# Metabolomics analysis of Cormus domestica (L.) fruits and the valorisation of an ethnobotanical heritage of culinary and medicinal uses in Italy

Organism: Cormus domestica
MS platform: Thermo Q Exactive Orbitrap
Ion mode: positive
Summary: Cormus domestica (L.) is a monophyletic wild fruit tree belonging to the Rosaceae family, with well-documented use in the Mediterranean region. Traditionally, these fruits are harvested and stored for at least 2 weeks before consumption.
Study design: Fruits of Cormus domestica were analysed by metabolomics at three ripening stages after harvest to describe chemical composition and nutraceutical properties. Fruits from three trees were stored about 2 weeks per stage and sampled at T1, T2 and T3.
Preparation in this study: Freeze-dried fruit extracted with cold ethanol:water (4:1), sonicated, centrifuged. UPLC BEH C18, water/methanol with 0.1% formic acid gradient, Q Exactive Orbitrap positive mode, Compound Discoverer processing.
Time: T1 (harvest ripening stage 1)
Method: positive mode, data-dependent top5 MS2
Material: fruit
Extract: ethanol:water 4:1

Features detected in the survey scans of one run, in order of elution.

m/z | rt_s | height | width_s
309.2422 | 590 | 1.4e6 | 4
463.3390 | 590 | 8.2e5 | 4
143.0701 | 590 | 7.9e5 | 3
365.1998 | 590 | 7.2e5 | 5
379.1790 | 590 | 6.6e5 | 3
323.2555 | 590 | 5.7e5 | 8
389.2296 | 590 | 5.6e5 | 3
341.2061 | 591 | 6.6e6 | 3
357.2609 | 591 | 3.3e6 | 4
335.1891 | 591 | 2.0e6 | 3
381.1946 | 591 | 1.8e6 | 3
341.1452 | 591 | 1.5e6 | 3
263.1979 | 591 | 1.4e6 | 5
367.2156 | 591 | 1.3e6 | 3
409.1935 | 591 | 1.1e6 | 3
333.1510 | 591 | 8.3e5 | 3
241.2160 | 591 | 6.9e5 | 12
401.2870 | 592 | 2.8e6 | 3
320.2556 | 592 | 2.5e6 | 3
113.0959 | 592 | 9.7e5 | 45
297.2038 | 592 | 9.4e5 | 3
365.3027 | 592 | 6.8e5 | 5
281.0481 | 592 | 5.5e5 | 29
419.2403 | 593 | 3.6e6 | 6
302.3052 | 593 | 3.2e6 | 3
312.2531 | 593 | 2.9e6 | 3
269.2086 | 593 | 2.5e6 | 4
395.2766 | 593 | 2.1e6 | 5
183.1016 | 593 | 1.7e6 | 3
375.2141 | 593 | 1.5e6 | 3
445.3134 | 593 | 1.4e6 | 3
226.1588 | 593 | 1.0e6 | 3
333.1823 | 593 | 7.6e5 | 4
347.2189 | 593 | 5.5e5 | 8
403.2324 | 594 | 6.8e6 | 3
595.3446 | 594 | 5.8e6 | 5
463.2664 | 594 | 5.8e6 | 5
551.3186 | 594 | 5.2e6 | 5
507.2926 | 594 | 4.9e6 | 6
311.1261 | 594 | 3.0e6 | 5
